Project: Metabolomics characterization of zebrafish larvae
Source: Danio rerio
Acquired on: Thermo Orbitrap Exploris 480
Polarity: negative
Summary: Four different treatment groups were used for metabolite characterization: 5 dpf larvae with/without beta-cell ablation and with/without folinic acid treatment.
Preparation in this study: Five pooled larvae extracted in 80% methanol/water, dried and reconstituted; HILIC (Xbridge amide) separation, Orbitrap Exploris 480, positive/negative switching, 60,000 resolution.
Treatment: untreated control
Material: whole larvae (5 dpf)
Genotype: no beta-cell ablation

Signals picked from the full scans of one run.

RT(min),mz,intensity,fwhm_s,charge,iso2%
6.92,522.248,9.9e4,9,2,-
6.93,76.040,5.3e5,6,-,-
6.93,103.022,1.4e5,7,-,-
6.93,222.077,1.4e5,6,-,-
6.93,175.063,9.2e4,7,-,-
6.93,186.008,7.5e4,16,-,-
6.94,429.235,6.0e5,6,1,-
6.94,210.088,3.2e5,7,-,-
6.94,369.069,2.8e5,19,-,-
6.94,386.083,2.5e5,5,-,-
6.94,333.117,2.4e5,7,-,-
6.94,496.228,1.6e5,6,-,-
6.94,123.037,1.3e5,6,-,-
6.94,253.111,1.1e5,5,-,-
6.94,166.037,8.7e4,5,-,-
6.94,459.246,8.7e4,7,-,-
6.94,340.095,7.8e4,3,-,-
6.94,358.198,7.0e4,8,-,-
6.96,295.998,5.1e5,5,-,-
6.96,420.102,2.5e5,5,-,-
6.97,318.113,2.1e5,3,-,-
6.97,149.046,1.9e5,3,-,-
6.97,501.177,9.9e4,5,-,-
6.97,536.236,8.0e4,4,-,-
6.98,415.135,5.3e5,4,1,-
6.98,449.154,4.5e5,4,1,-
6.98,242.078,4.5e5,5,-,-
6.98,208.048,2.0e5,6,-,-
6.98,572.273,1.2e5,7,-,-
6.98,388.100,9.9e4,4,-,-
6.99,236.079,5.5e5,5,-,-
6.99,110.072,5.3e5,5,-,-
6.99,332.110,4.6e5,6,-,-
6.99,201.125,2.7e5,10,-,-
6.99,264.060,1.5e5,7,-,-
6.99,376.122,1.3e5,5,-,-
6.99,208.077,1.3e5,5,-,-
6.99,195.066,1.2e5,5,-,-
6.99,129.056,9.9e4,26,-,-
6.99,643.089,8.2e4,14,-,-
6.99,111.020,8.2e4,9,-,-
6.99,375.118,7.6e4,5,-,-
6.99,239.092,6.4e4,3,-,-
7.00,176.058,2.9e5,5,-,-
7.00,162.042,2.5e5,9,-,-
7.00,278.076,1.9e5,7,-,-
7.00,166.074,1.5e5,3,-,-
7.00,290.020,1.5e5,5,-,-
7.00,166.995,1.5e5,39,-,-
7.00,178.062,1.3e5,5,-,-
7.00,119.017,1.3e5,8,-,-
7.00,157.087,9.8e4,4,-,-
7.00,230.047,6.6e4,4,-,-
7.00,278.064,6.4e4,5,-,-
7.01,184.010,4.9e5,40,-,-
7.01,206.032,3.3e5,5,-,-
7.01,151.061,1.0e5,5,-,-
7.01,338.085,8.7e4,5,-,-
7.01,303.059,7.1e4,11,-,-
7.02,265.123,3.1e5,4,-,-
7.02,154.058,2.3e5,6,-,-
7.02,202.987,1.9e5,34,-,-
7.02,103.015,1.7e5,43,-,-
7.02,180.059,1.6e5,5,-,-
7.02,372.214,9.5e4,11,-,-
7.02,100.040,8.5e4,7,-,-
7.03,159.077,7.2e5,5,-,-
7.03,141.017,3.6e5,29,-,-
7.03,347.080,1.1e5,5,-,-
7.03,285.059,1.1e5,3,-,-
7.03,182.085,1.1e5,9,-,-
7.04,371.084,1.8e5,3,-,-
7.04,139.043,8.1e4,9,-,-
7.06,407.119,2.7e5,7,-,-
7.06,327.156,1.9e5,3,-,-
7.07,339.093,3.1e5,6,-,-
7.07,201.026,2.9e5,27,-,-
7.07,178.051,2.2e5,5,-,-
7.07,414.109,2.1e5,8,-,-
7.07,103.004,1.5e5,7,-,-
7.07,306.065,1.1e5,3,-,-
7.07,213.124,1.0e5,7,-,-
7.07,304.034,8.9e4,11,-,-
7.08,155.035,6.1e5,7,-,-
7.08,188.033,3.8e5,7,-,-
7.08,196.057,3.5e5,10,-,-
7.08,110.072,3.2e5,3,-,-
7.08,153.019,3.1e5,7,-,-
7.08,127.040,2.7e5,11,-,-
7.08,145.051,2.3e5,7,-,-
7.08,406.112,2.0e5,7,-,-
7.08,391.151,1.9e5,6,-,-
7.08,449.076,1.7e5,7,-,-
7.08,422.118,1.5e5,6,-,-
7.08,95.014,1.5e5,7,-,-
7.08,140.012,1.4e5,7,-,-
7.08,109.029,1.2e5,8,-,-
7.09,478.220,2.9e5,3,-,-
7.09,131.035,1.2e5,11,-,-
7.10,293.114,6.3e5,5,-,-
